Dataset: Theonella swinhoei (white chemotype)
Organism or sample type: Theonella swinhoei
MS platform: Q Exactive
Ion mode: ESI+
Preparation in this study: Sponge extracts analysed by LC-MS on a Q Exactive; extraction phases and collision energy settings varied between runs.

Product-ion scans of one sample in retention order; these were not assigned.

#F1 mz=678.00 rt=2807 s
mz: [142.1225,149.1325,153.1272,156.1386,163.1477,167.1431,170.1536,177.1637,184.1698,191.1792,198.1848,205.1952,226.2156,233.2253,296.3315,303.3042,304.3078,321.3148,322.3184,338.3030,338.3414,339.3458]
i: [0.06,0.45,0.14,0.09,0.24,0.09,0.08,0.20,0.06,0.09,0.06,0.07,0.06,0.06,0.06,0.78,0.35,0.70,0.24,0.06,1.00,0.46]

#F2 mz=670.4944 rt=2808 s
mz: [148.0248,157.1223,175.1329,223.0634,225.0428,227.2004,233.1744,239.0947,255.2314,285.0093,286.0096,299.0613,300.0620,303.3040,338.3412,355.0696,356.0701,357.0682,359.0279,360.0286,520.3002,521.3041]
i: [0.16,0.09,0.25,0.07,0.08,1.00,0.11,0.08,0.07,0.34,0.09,0.27,0.07,0.07,0.10,0.38,0.13,0.07,0.20,0.10,0.20,0.11]

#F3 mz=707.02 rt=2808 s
mz: [199.1692,227.2004,228.2038,255.2315,256.2353]
i: [0.35,1.00,0.06,0.44,0.03]

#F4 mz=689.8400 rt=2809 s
mz: [175.1330,199.1693,227.2004,255.2316,301.2886,319.2993]
i: [0.04,0.40,1.00,0.49,0.03,0.05]

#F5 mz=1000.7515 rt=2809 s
mz: [71.0862,73.0291,81.0705,85.1018,87.0446,89.0603,95.0860,100.0762,109.1016,113.0600,133.0860,227.2005,228.2039,255.2317,256.2351]
i: [0.03,0.02,0.03,0.02,0.02,0.07,0.05,0.02,0.03,0.04,0.02,1.00,0.15,0.96,0.17]

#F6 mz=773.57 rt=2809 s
mz: [175.1330,184.0734,225.0428,227.2004,233.1747,255.2316,285.0095,299.0616,307.2633,319.2994,338.3411,355.0697,359.0279,391.2632,392.2658,408.2607,409.2745,410.2734,435.3653,437.1929,437.2699,438.3727]
i: [0.23,0.09,0.04,0.11,0.11,0.03,0.09,0.11,0.06,0.04,0.04,0.11,0.12,0.20,0.05,0.04,1.00,0.52,0.04,0.04,0.04,0.09]

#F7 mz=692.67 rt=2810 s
mz: [175.1329,199.1693,200.1727,227.2005,228.2040,255.2317,256.2348,301.2880,319.2990]
i: [0.02,0.44,0.08,1.00,0.18,0.53,0.11,0.03,0.04]

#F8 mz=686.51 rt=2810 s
mz: [223.0631,225.0427,227.2005,233.1745,255.2315,285.0094,286.0096,291.2165,299.0612,307.2625,321.3138,338.3411,349.3219,355.0698,356.0695,358.3315,359.0281,360.0286,361.0255,410.2725,520.3034,686.5040]
i: [0.18,0.31,0.55,1.00,0.53,0.42,0.19,0.19,0.37,0.33,0.25,0.52,0.25,0.52,0.17,0.27,0.98,0.41,0.25,0.22,0.19,0.28]

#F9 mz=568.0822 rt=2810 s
mz: [129.0548,133.0860,147.0652,149.0232,157.1224,171.1016,175.1330,227.2003,228.2043,233.1742,282.2794,407.8168,408.8167,409.2691,410.2727,411.2756,422.8026,425.8263,426.8266,443.8378,481.8174,482.8193]
i: [0.13,0.06,0.03,0.03,0.09,0.09,0.17,1.00,0.09,0.06,0.03,0.07,0.03,0.03,0.08,0.02,0.03,0.09,0.05,0.03,0.05,0.02]

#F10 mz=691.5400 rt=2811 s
mz: [147.1167,149.1327,161.1323,175.1329,175.1484,189.1637,199.1692,200.1727,227.2004,228.2039,255.2316,256.2348,301.2885,303.3044,319.2989,320.3012,321.3147,338.3421,354.3357]
i: [0.02,0.03,0.02,0.03,0.04,0.02,0.51,0.07,1.00,0.15,0.58,0.11,0.05,0.03,0.08,0.02,0.04,0.07,0.02]

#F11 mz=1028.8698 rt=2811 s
mz: [81.0705,83.0861,89.0603,95.0860,97.1017,109.1016,113.0600,199.1692,200.1725,227.2004,228.2037,255.2316,256.2349]
i: [0.03,0.03,0.04,0.04,0.03,0.03,0.03,0.59,0.07,1.00,0.14,0.61,0.10]

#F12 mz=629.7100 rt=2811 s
mz: [175.1329,223.0635,225.0429,227.2004,228.2037,233.1746,285.0095,299.0613,338.3417,355.0695,356.0701,357.0674,359.0274,408.2555,410.2702]
i: [0.17,0.04,0.03,1.00,0.18,0.08,0.07,0.06,0.02,0.12,0.06,0.03,0.05,0.02,0.02]

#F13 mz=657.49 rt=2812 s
mz: [157.1223,159.1383,175.1329,176.1367,227.2004,228.2037,233.1747,251.1854,270.2794,282.2793,291.2168,303.3054,307.2619,309.2280,319.3111,321.3160,328.2843,338.3422,367.2690,410.2725,562.4819,563.3782]
i: [0.20,0.03,0.47,0.05,1.00,0.16,0.19,0.04,0.03,0.03,0.04,0.04,0.05,0.03,0.03,0.06,0.03,0.08,0.03,0.05,0.04,0.04]

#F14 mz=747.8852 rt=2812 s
mz: [157.1225,167.0338,168.0370,171.0050,175.1329,184.0732,189.0162,227.1995,233.1747,285.0096,299.0613,301.1407,303.3046,307.2627,328.2853,338.3427,359.0284,361.0258,376.3189,410.2718,413.2659,577.5318]
i: [0.05,0.23,0.03,0.03,0.14,0.05,0.03,0.05,0.06,0.02,0.02,0.23,0.02,0.03,0.03,0.05,0.03,0.02,0.04,0.08,1.00,0.02]

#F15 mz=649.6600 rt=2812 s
mz: [157.1223,175.1329,227.2004,228.2039,233.1741,312.3257,313.3289,314.3329]
i: [0.04,0.08,0.32,0.07,0.03,1.00,0.24,0.02]

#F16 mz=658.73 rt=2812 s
mz: [149.1326,157.1223,159.1379,175.1329,176.1361,227.2005,228.2041,233.1747,255.2317,291.2163,303.3040,307.2626,309.2271,309.2777,319.3096,321.3145,338.3415,339.3441,410.2726,447.2891,505.3342,562.4788]
i: [0.07,0.30,0.05,0.66,0.07,1.00,0.24,0.28,0.28,0.06,0.12,0.06,0.05,0.05,0.05,0.14,0.21,0.06,0.09,0.06,0.05,0.08]

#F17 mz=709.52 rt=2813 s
mz: [175.1332,199.1692,200.1725,227.2004,228.2038,255.2316,256.2351]
i: [0.03,0.65,0.09,1.00,0.17,0.71,0.15]

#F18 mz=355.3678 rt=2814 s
mz: [55.0551,57.0707,67.0550,69.0706,71.0863,81.0705,83.0861,85.1018,95.0861,97.0654,97.1017,100.0762,107.0860,109.1016,111.0809,111.1172,114.0917,121.1015,123.1171,125.0963,135.1170,149.1325]
i: [0.21,0.50,0.20,0.85,0.45,0.51,1.00,0.31,0.63,0.22,0.95,0.28,0.22,0.38,0.24,0.41,0.29,0.36,0.19,0.18,0.40,0.28]

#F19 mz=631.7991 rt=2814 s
mz: [133.0862,149.0233,157.1223,159.1380,175.1329,176.1363,227.2003,228.2039,229.2061,233.1746,250.2525,285.0104,291.2161,299.0612,303.3042,309.2269,321.3145,338.3407,355.0679,356.0696,357.0666,410.2731]
i: [0.13,0.41,0.45,0.09,1.00,0.11,0.80,0.56,0.09,0.45,0.06,0.12,0.13,0.13,0.07,0.07,0.07,0.09,0.12,0.08,0.10,0.07]

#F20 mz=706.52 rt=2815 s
mz: [175.1331,199.1693,227.2005,255.2317]
i: [0.04,0.59,1.00,0.69]

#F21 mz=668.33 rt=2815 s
mz: [148.0248,149.0229,157.1223,174.9921,175.1328,176.9890,225.0427,227.2003,228.2038,229.2064,233.1743,255.2314,285.0093,299.0612,303.3042,321.3148,338.3412,355.0693,359.0279,360.0278,520.3000,521.3032]
i: [0.53,0.11,0.08,0.23,0.18,0.18,0.11,1.00,0.66,0.16,0.08,0.08,0.28,0.21,0.11,0.11,0.18,0.28,0.35,0.09,0.72,0.28]

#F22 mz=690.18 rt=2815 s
mz: [147.1168,149.1322,157.1227,161.1322,175.1329,175.1483,177.1633,199.1692,200.1727,212.2012,227.2004,228.2042,233.1750,255.2316,256.2351,301.2887,319.2993,321.3145,337.3072,338.3421,354.3361,355.3194]
i: [0.03,0.03,0.03,0.04,0.08,0.03,0.03,0.60,0.05,0.02,1.00,0.10,0.03,0.66,0.07,0.06,0.12,0.03,0.03,0.05,0.04,0.02]

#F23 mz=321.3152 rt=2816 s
mz: [55.0551,57.0708,67.0549,69.0706,71.0862,81.0705,83.0861,85.1018,93.0703,95.0861,97.1017,107.0859,109.1015,111.1168,121.1012,123.1172,135.1171,149.1322,208.8830,226.8938,253.8807,321.3151]
i: [0.27,0.43,0.35,1.00,0.28,0.84,0.86,0.17,0.15,0.96,0.87,0.20,0.61,0.32,0.33,0.35,0.31,0.20,0.56,0.56,0.52,0.16]

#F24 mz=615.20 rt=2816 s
mz: [175.1329,176.1362,223.0633,225.0420,227.2004,228.2040,233.1745,299.0613,300.0618,301.0590,307.2630,321.3152,338.3412,355.0699,356.0687,357.0675,408.2556,409.2596,410.2705,426.2656,491.1778,527.1969]
i: [0.67,0.08,0.07,0.08,1.00,0.25,0.24,0.26,0.19,0.15,0.08,0.07,0.12,0.10,0.12,0.13,0.54,0.21,0.24,0.08,0.09,0.08]

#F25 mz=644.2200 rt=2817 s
mz: [133.0861,135.1171,149.0235,149.1326,157.1223,171.1380,175.1329,227.2004,233.1743,255.2320,264.0655,270.2788,282.2792,303.3037,305.2946,307.2626,308.0919,321.3142,338.3422,410.2715,562.4796,563.4841]
i: [0.16,0.11,0.34,0.10,0.37,0.10,1.00,0.20,0.32,0.27,0.09,0.11,0.09,0.12,0.12,0.14,0.12,0.12,0.24,0.11,0.29,0.15]

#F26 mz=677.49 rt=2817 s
mz: [142.1225,149.1325,151.1481,153.1270,156.1378,163.1484,167.1438,170.1535,177.1638,184.1694,191.1796,198.1851,205.1949,207.2106,212.2004,219.2105,303.3046,304.3077,321.3149,322.3181,338.3413,339.3448]
i: [0.12,0.45,0.05,0.10,0.05,0.31,0.09,0.05,0.16,0.06,0.12,0.10,0.11,0.05,0.06,0.05,0.72,0.30,0.71,0.23,1.00,0.34]

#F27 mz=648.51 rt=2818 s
mz: [227.2005,228.2037,312.3258,313.3286]
i: [1.00,0.18,0.14,0.02]

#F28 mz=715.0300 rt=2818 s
mz: [149.0234,157.1225,159.1378,175.1329,176.1360,227.2004,228.2041,233.1745,255.2317,283.2626,291.2158,299.0611,303.3033,307.2633,321.3155,338.3404,339.3448,376.3182,377.3214,378.3282,410.2748,713.5167]
i: [0.10,0.15,0.03,0.32,0.04,1.00,0.07,0.16,0.03,0.04,0.04,0.03,0.04,0.09,0.06,0.10,0.03,0.95,0.30,0.05,0.05,0.49]

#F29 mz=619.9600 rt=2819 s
mz: [135.1169,149.0232,149.1326,157.1225,163.1482,175.1330,191.0552,227.2004,233.1747,239.1071,247.2415,250.2527,251.2563,264.2684,265.2737,278.2840,282.2789,284.2947,299.0619,303.3043,321.3147,338.3414]
i: [0.12,0.06,0.09,0.12,0.05,0.26,0.09,0.06,0.08,0.10,0.08,0.48,0.09,1.00,0.17,0.07,0.09,0.17,0.12,0.10,0.10,0.14]

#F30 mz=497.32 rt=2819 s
mz: [103.0758,115.0757,117.0913,158.1537,184.0733,199.1693,227.2004,228.2040,239.0961,253.1107,391.2533,392.2578,408.2683,409.2729,410.2714,411.2743,412.2765,438.2665,480.4417]
i: [0.02,0.04,0.06,0.02,0.03,0.02,0.40,0.06,0.02,0.02,0.06,0.06,0.04,0.11,1.00,0.30,0.05,0.04,0.04]

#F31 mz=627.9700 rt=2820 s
mz: [133.0863,149.0234,157.1223,175.1329,223.0632,225.0431,227.2004,228.2038,233.1744,285.0094,299.0615,355.0692,356.0693,359.0270]
i: [0.02,0.04,0.06,0.13,0.05,0.02,1.00,0.13,0.04,0.08,0.06,0.09,0.03,0.04]

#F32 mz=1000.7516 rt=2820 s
mz: [71.0863,73.0291,81.0705,83.0862,85.1017,87.0446,89.0603,91.0582,95.0860,109.1015,113.0600,133.0860,227.2004,228.2038,255.2316,256.2350,299.0616]
i: [0.02,0.02,0.04,0.02,0.02,0.03,0.08,0.03,0.04,0.03,0.05,0.03,1.00,0.14,0.99,0.16,0.02]

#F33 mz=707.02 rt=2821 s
mz: [175.1329,199.1692,227.2004,228.2036,255.2316]
i: [0.04,0.32,1.00,0.05,0.37]

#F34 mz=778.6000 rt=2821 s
mz: [171.1379,172.1413,175.1334,223.0633,225.0424,227.2004,285.0093,286.0095,287.0066,299.0613,300.0623,301.0592,309.2785,310.2817,355.0695,356.0701,357.0678,359.0280,360.0284,361.0261,441.2970,442.3007]
i: [0.85,0.10,0.03,0.05,0.05,0.10,0.16,0.05,0.03,0.16,0.06,0.04,1.00,0.23,0.15,0.08,0.06,0.14,0.06,0.05,0.10,0.04]

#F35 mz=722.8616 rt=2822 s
mz: [149.0234,149.1323,157.1224,159.1379,171.1378,175.1330,176.1364,177.1129,184.0733,199.1693,227.2006,228.2039,233.1747,255.2316,303.3046,307.2628,308.2656,313.2733,321.3154,338.3418,409.2749,410.2721]
i: [0.14,0.09,0.43,0.10,0.09,0.99,0.10,0.08,0.15,0.15,1.00,0.17,0.45,0.09,0.09,0.38,0.08,0.22,0.11,0.16,0.14,0.23]

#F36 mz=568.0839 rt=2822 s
mz: [129.0550,133.0860,149.0233,157.1224,171.1011,175.1329,227.2005,228.2040,233.1747,407.8175,409.2740,410.2724,422.8023,425.8271,426.8272,427.8296,463.3714,464.3735,481.8164,482.8196,522.4427,523.4495]
i: [0.07,0.06,0.05,0.09,0.04,0.19,1.00,0.10,0.06,0.05,0.03,0.06,0.02,0.08,0.05,0.02,0.11,0.04,0.04,0.03,0.06,0.04]

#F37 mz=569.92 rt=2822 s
mz: [118.0953,129.0548,133.0858,149.0234,157.1223,171.1017,175.1329,176.1360,199.1689,217.1066,227.2005,228.2038,229.2064,233.1742,264.0655,338.3412,362.1399,408.2547,409.2720,410.2739,422.8042,464.3765]
i: [0.03,0.07,0.07,0.07,0.12,0.05,0.26,0.02,0.02,0.03,1.00,0.21,0.02,0.07,0.02,0.02,0.02,0.04,0.03,0.04,0.03,0.02]

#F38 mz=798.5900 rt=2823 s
mz: [167.0339,168.0370,171.1382,175.1333,184.0732,199.1695,219.1734,227.2005,228.2039,233.1744,255.2324,283.2632,299.0614,307.2628,308.2662,327.2893,338.3405,410.2740,416.1469,417.1504,457.2646,458.2665]
i: [1.00,0.11,0.10,0.24,0.09,0.08,0.08,0.97,0.17,0.10,0.08,0.13,0.05,0.20,0.05,0.06,0.07,0.07,0.21,0.06,0.17,0.06]

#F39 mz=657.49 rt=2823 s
mz: [149.0232,157.1224,159.1381,175.1330,176.1361,227.2005,228.2037,233.1745,251.1851,270.2791,282.2792,291.2159,303.3039,307.2627,319.3105,321.3152,338.3415,367.2685,410.2719,447.2942,505.3350,621.4151]
i: [0.04,0.22,0.04,0.53,0.06,1.00,0.17,0.20,0.04,0.03,0.03,0.04,0.03,0.06,0.06,0.03,0.05,0.04,0.04,0.04,0.03,0.04]

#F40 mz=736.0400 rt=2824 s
mz: [157.1224,159.1376,171.1380,172.1411,174.9922,175.1329,184.0734,199.1689,227.2005,228.2040,233.1745,255.2316,283.2628,284.2662,307.2622,314.2688,315.2721,321.3152,328.2844,329.2878,338.3419,410.2716]
i: [0.10,0.03,0.71,0.08,0.03,0.24,0.04,0.08,0.83,0.12,0.10,0.07,1.00,0.23,0.08,0.24,0.05,0.02,0.51,0.11,0.03,0.03]

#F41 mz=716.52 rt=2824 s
mz: [149.0235,157.1224,159.1382,167.0342,175.1330,176.1358,227.2006,228.2039,233.1745,283.2617,291.2167,299.0617,307.2628,309.2289,338.3422,360.3238,376.3179,377.3219,381.2931,505.3362,563.3770,714.5203]
i: [0.12,0.11,0.03,0.02,0.26,0.03,1.00,0.15,0.11,0.03,0.03,0.02,0.09,0.03,0.03,0.04,0.08,0.05,0.06,0.02,0.03,0.12]

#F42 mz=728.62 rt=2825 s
mz: [151.0283,157.1222,167.0339,168.0373,175.1330,175.1471,227.2007,233.1741,299.2581,307.2627,313.2728,319.3002,343.1758,358.1979,393.2967,590.6946]
i: [0.04,0.09,1.00,0.11,0.14,0.03,0.05,0.09,0.05,0.05,0.04,0.03,0.02,0.14,0.40,0.02]

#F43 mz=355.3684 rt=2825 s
mz: [55.0551,57.0707,67.0550,69.0707,71.0863,81.0705,83.0862,85.1018,95.0861,97.0654,97.1017,100.0762,107.0859,109.1016,111.0808,111.1172,114.0917,121.1015,123.1171,125.0963,135.1169,149.1326]
i: [0.21,0.57,0.23,0.82,0.46,0.55,1.00,0.31,0.62,0.21,0.95,0.28,0.23,0.40,0.24,0.42,0.31,0.35,0.21,0.20,0.40,0.32]

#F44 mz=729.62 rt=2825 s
mz: [151.0287,157.1223,159.1380,167.0339,168.0374,175.1330,195.0839,227.2007,233.1746,255.2312,307.2619,319.3000,358.1954,367.2633,393.2971,394.3035,447.3471]
i: [0.09,0.04,0.02,1.00,0.11,0.14,0.02,0.08,0.11,0.03,0.06,0.02,0.13,0.02,0.33,0.03,0.02]

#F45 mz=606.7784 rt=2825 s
mz: [133.0860,135.1167,149.0235,157.1224,169.0258,171.1378,175.1330,191.0556,195.0836,227.2004,233.1747,239.1068,240.1100,241.1126,299.0620,303.3038,321.3155,338.3407,429.2329,430.2364,431.2331,589.5306]
i: [0.17,0.06,0.05,0.25,0.09,0.06,0.50,0.10,0.05,0.31,0.18,1.00,0.62,0.09,0.11,0.07,0.06,0.09,0.83,0.24,0.06,0.06]

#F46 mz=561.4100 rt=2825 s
mz: [117.0913,149.0233,157.1224,175.1329,177.0545,213.1848,227.2005,228.2038,233.1742,367.1354,368.1436,413.2662]
i: [0.11,0.05,0.04,0.06,0.03,0.02,1.00,0.16,0.02,0.04,0.11,0.04]

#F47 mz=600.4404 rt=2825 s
mz: [175.1330,176.1366,227.2004,228.2036,233.1747,239.1066,250.2525,255.2316,256.2345,264.2685,291.2159,307.2625,311.2937,312.2899,338.3408,362.1371,389.2482,408.2560,409.2584,447.2949,473.2239,505.3324]
i: [1.00,0.12,0.20,0.08,0.41,1.00,0.14,0.37,0.10,0.32,0.09,0.10,0.07,0.08,0.09,0.07,0.08,0.21,0.09,0.12,0.09,0.07]

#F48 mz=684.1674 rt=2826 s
mz: [149.0234,157.1223,159.1380,167.0552,175.1329,176.1370,223.0632,225.0429,227.2002,233.1745,239.0942,255.2317,285.0090,299.0614,307.2626,321.3138,338.3409,355.0694,359.0279,360.0293,520.3000,521.3024]
i: [0.48,0.41,0.10,0.10,1.00,0.09,0.14,0.17,0.40,0.38,0.12,0.20,0.32,0.27,0.25,0.09,0.14,0.27,0.66,0.20,0.40,0.15]

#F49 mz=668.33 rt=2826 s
mz: [148.0249,175.1329,227.2005,228.2038,229.2065,285.0095,299.0609,355.0697,359.0280,520.3005,521.3035]
i: [0.09,0.03,1.00,0.75,0.19,0.04,0.02,0.04,0.05,0.14,0.05]

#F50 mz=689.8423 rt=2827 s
mz: [149.0234,157.1223,175.1331,199.1692,227.2004,228.2039,233.1746,255.2317,256.2355,264.2685,301.2882,307.2631,319.2994,338.3415,353.2651,354.3733]
i: [0.06,0.07,0.17,0.14,1.00,0.11,0.09,0.17,0.02,0.02,0.02,0.04,0.05,0.04,0.02,0.02]

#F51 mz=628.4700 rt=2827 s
mz: [133.0861,149.0233,157.1224,175.1328,223.0638,225.0424,227.2005,228.2038,233.1744,285.0092,299.0612,355.0694,356.0706,357.0698,359.0282,368.1415,563.2296,564.2335]
i: [0.02,0.06,0.05,0.12,0.04,0.03,1.00,0.17,0.05,0.07,0.06,0.10,0.04,0.02,0.04,0.02,0.04,0.03]

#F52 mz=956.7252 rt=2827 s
mz: [69.0706,71.0862,81.0704,85.1017,87.0446,89.0602,95.0860,109.1015,113.0599,133.0860,227.2003,228.2037,239.1069,255.2315,256.2348,264.2681]
i: [0.02,0.03,0.03,0.02,0.03,0.07,0.05,0.02,0.04,0.02,1.00,0.14,0.03,0.96,0.17,0.04]

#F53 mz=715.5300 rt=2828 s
mz: [149.0234,157.1223,159.1381,175.1329,176.1362,195.0027,227.2004,228.2039,233.1744,234.1783,255.2325,283.2626,291.2161,299.0612,307.2625,308.2666,338.3413,363.2882,376.3178,377.3201,713.5161,715.5274]
i: [0.12,0.13,0.03,0.32,0.03,0.02,1.00,0.13,0.14,0.02,0.04,0.03,0.03,0.03,0.08,0.02,0.04,0.02,0.14,0.04,0.13,0.04]

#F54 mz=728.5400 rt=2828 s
mz: [151.0285,157.1222,167.0338,168.0368,175.1330,227.2001,233.1745,255.2313,299.2581,301.2890,307.2640,313.2741,319.2984,358.1954,359.1997,393.2962,447.3436,534.2783,726.3690]
i: [0.04,0.10,1.00,0.08,0.28,0.09,0.10,0.05,0.09,0.04,0.07,0.08,0.04,0.15,0.04,0.13,0.02,0.02,0.06]

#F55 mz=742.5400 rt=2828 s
mz: [157.1224,167.0556,175.1330,225.0430,227.2005,228.2039,233.1746,239.0946,285.0093,299.0615,300.0618,301.0593,307.2630,313.2733,342.9961,344.9757,345.9759,355.0695,359.0282,360.0286,361.0258,413.2662]
i: [0.19,0.29,0.46,0.18,0.49,0.06,0.21,0.20,0.31,1.00,0.26,0.16,0.14,0.19,0.07,0.23,0.08,0.28,0.67,0.15,0.10,0.10]

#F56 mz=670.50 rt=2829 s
mz: [148.0249,149.0229,157.1224,175.1329,225.0430,227.2005,228.2038,233.1746,239.0947,285.0096,286.0096,299.0614,355.0697,356.0706,357.0679,359.0284,360.0290,361.0261,520.3003,521.3035,522.3016,670.4941]
i: [0.13,0.03,0.03,0.08,0.03,0.32,0.03,0.04,0.03,0.11,0.03,0.09,0.12,0.04,0.02,0.07,0.03,0.02,0.17,0.09,0.03,1.00]

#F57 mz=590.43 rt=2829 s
mz: [169.0262,171.1380,174.0725,175.1330,176.1361,199.1687,227.2005,233.1747,251.1846,253.1410,264.0645,285.0092,291.2172,307.2627,309.2270,309.2778,362.1397,367.2688,413.2676,441.2979,545.3884,573.3903]
i: [0.08,0.07,0.07,1.00,0.12,0.11,0.41,0.41,0.09,0.08,0.07,0.07,0.09,0.11,0.08,0.07,0.11,0.07,0.07,0.13,0.12,0.07]

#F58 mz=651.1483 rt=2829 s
mz: [157.1221,175.1329,227.2004,228.2038,229.2063,230.2091,233.1745,250.2526,264.2681,265.2714,276.2678,278.2840,279.2876,291.2165,307.2623,312.3259,313.3289]
i: [0.07,0.19,1.00,0.86,0.33,0.03,0.08,0.06,0.14,0.03,0.06,0.12,0.02,0.02,0.02,0.13,0.03]

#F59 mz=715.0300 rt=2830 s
mz: [149.0234,157.1223,159.1377,175.1330,176.1362,195.0027,227.2004,228.2041,233.1745,255.2319,259.2422,283.2629,291.2160,299.0618,303.3049,307.2629,338.3416,363.2889,367.2683,376.3182,377.3220,713.5164]
i: [0.17,0.13,0.03,0.33,0.04,0.03,1.00,0.07,0.15,0.06,0.02,0.03,0.02,0.03,0.02,0.10,0.04,0.03,0.03,0.08,0.02,0.20]

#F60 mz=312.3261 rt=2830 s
mz: [55.0551,57.0707,67.0550,69.0706,71.0863,81.0705,83.0861,85.1018,91.0547,93.0704,95.0861,97.0654,97.1017,107.0858,109.1015,111.1173,121.1014,123.1170,135.1170,149.0233,149.1327,312.3257]
i: [0.03,0.13,0.03,0.10,0.10,0.08,0.10,0.06,0.08,0.02,0.08,0.02,0.08,0.02,0.05,0.04,0.04,0.03,0.03,0.03,0.02,1.00]

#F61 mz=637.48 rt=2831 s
mz: [133.0860,135.1168,149.0234,157.1223,175.1329,223.0630,227.2005,233.1748,239.1071,250.2528,251.2563,264.2683,265.2718,266.2752,278.2839,279.2873,282.2784,307.2634,362.2359,504.4777]
i: [0.04,0.02,0.05,0.08,0.20,0.02,0.06,0.09,0.09,0.26,0.05,1.00,0.24,0.02,0.16,0.07,0.02,0.02,0.04,0.03]

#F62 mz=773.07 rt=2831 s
mz: [173.0592,175.1330,176.1362,184.0733,225.0428,227.2005,233.1746,255.2317,291.2162,299.0614,301.1402,307.2628,308.2658,309.2282,323.2574,329.1776,383.2023,409.2736,413.2658,414.2692,691.5616,756.5402]
i: [0.08,1.00,0.11,0.52,0.09,0.22,0.51,0.18,0.12,0.09,0.09,0.37,0.08,0.07,0.10,0.07,0.08,0.10,0.36,0.14,0.08,0.08]

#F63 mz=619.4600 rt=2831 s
mz: [133.0860,135.0806,135.1169,149.0232,157.1223,175.1330,195.0843,233.1744,239.1065,240.1099,250.2527,251.2564,264.2684,265.2727,278.2839,281.1531,282.2790,284.2947,295.1686,338.3413,362.2354,390.1667]
i: [0.02,0.03,0.03,0.03,0.08,0.17,0.02,0.05,0.69,0.10,0.24,0.03,1.00,0.16,0.11,0.02,0.04,0.02,0.04,0.03,0.03,0.05]
